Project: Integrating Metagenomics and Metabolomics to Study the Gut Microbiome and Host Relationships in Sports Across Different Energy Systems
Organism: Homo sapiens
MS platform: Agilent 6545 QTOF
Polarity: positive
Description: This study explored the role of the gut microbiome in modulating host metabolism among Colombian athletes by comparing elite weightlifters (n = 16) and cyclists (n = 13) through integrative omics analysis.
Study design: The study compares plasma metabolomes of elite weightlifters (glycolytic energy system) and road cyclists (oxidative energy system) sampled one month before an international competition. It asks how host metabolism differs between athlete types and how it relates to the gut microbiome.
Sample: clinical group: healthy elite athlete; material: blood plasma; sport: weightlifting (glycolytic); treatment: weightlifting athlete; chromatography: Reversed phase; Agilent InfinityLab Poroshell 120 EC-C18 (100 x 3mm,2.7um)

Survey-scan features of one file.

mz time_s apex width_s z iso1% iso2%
475.379 852 1.6e3 16 - - -
309.204 852 1.5e3 22 - - -
536.404 852 1.4e3 13 - - -
75.962 852 1.3e3 28 - - -
279.232 853 7.2e3 6 - - -
501.394 853 6.6e3 4 1 39 -
541.387 853 3.9e3 4 - - -
521.422 853 2.4e3 7 - - -
519.405 853 2.3e3 6 - - -
485.381 853 2.1e3 8 - - -
802.539 853 1.7e3 12 - - -
824.652 853 1.5e3 39 - - -
773.619 854 2.3e3 27 - - -
177.128 854 1.6e3 10 - - -
804.665 854 1.6e3 9 - - -
363.312 854 1.5e3 13 - - -
778.571 854 1.3e3 10 - - -
517.388 854 1.3e3 8 - - -
400.248 855 4.8e3 5 - - -
614.485 855 4.7e3 10 1 49 -
531.366 855 2.8e3 11 - - -
557.382 855 2.6e3 4 - - -
57.071 855 1.7e3 5 - - -
121.072 855 1.7e3 68 - - -
205.122 855 1.6e3 12 - - -
762.644 855 1.6e3 14 - - -
227.201 855 1.4e3 11 - - -
150.113 855 1.3e3 5 - - -
158.154 855 1.2e3 14 - - -
314.270 856 3.2e3 5 - - -
272.223 856 1.9e3 7 - - -
132.102 856 1.8e3 15 - - -
473.325 856 1.5e3 8 - - -
822.594 856 1.5e3 15 - - -
433.368 856 1.4e3 6 - - -
928.490 856 1.2e3 23 - - -
835.663 856 1.2e3 13 - - -
570.458 857 6.3e3 9 1 32 -
263.238 857 3.0e3 5 - - -
848.596 857 2.6e3 4 - - -
313.275 857 2.5e3 6 - - -
798.616 857 2.3e3 10 - - -
744.555 857 2.1e3 7 - - -
790.628 857 2.0e3 11 - - -
773.631 857 1.9e3 6 - - -
530.370 857 1.9e3 6 - - -
235.206 857 1.9e3 9 - - -
502.334 857 1.7e3 6 - - -
114.091 857 1.6e3 15 - - -
150.026 857 1.3e3 14 - - -
769.555 857 1.3e3 8 - - -
165.091 857 1.3e3 6 - - -
387.312 858 5.0e3 6 - - -
326.306 858 4.9e3 6 - - -
403.358 858 3.9e3 6 - - -
509.382 858 3.7e3 4 - - -
479.372 858 2.9e3 4 - - -
87.937 858 2.3e3 91 - - -
800.538 858 1.6e3 10 - - -
864.516 858 1.3e3 15 - - -
526.432 859 4.8e3 9 1 41 -
62.929 859 1.7e3 19 - - -
611.365 859 1.6e3 16 - - -
512.416 859 1.4e3 25 - - -
210.185 859 1.3e3 10 - - -
483.408 859 1.3e3 7 - - -
383.205 860 1.8e3 53 - - -
575.468 860 1.2e3 8 - - -
450.321 861 3.9e3 5 - - -
884.499 861 3.9e3 65 - - -
562.423 861 3.5e3 7 1 35 -
428.337 861 2.6e3 7 - - -
389.344 861 2.1e3 7 - - -
195.123 861 1.9e3 37 - - -
880.526 861 1.8e3 16 - - -
609.437 861 1.7e3 8 - - -
429.338 861 1.6e3 7 - - -
486.343 861 1.5e3 6 - - -
222.113 861 1.4e3 11 - - -
904.479 862 7.8e3 58 - - -
482.405 862 4.0e3 10 - - -
475.340 862 2.7e3 8 - - -
754.574 863 3.7e3 21 - - -
555.366 863 2.2e3 5 - - -
633.470 863 2.1e3 5 - - -
151.097 863 1.5e3 6 - - -
719.569 863 1.5e3 6 - - -
337.202 864 5.0e3 4 - - -
438.379 864 3.3e3 11 - - -
147.080 864 2.8e3 3 - - -
568.429 864 2.5e3 19 1 53 -
802.539 864 1.9e3 6 - - -
461.325 864 1.9e3 9 - - -
898.464 864 1.5e3 18 - - -
277.217 864 1.5e3 30 - - -
897.456 864 1.5e3 24 - - -
295.228 864 1.3e3 8 - - -
100.957 865 7.5e3 128 - - -
431.354 865 2.7e3 7 - - -
812.552 865 1.9e3 27 - - -
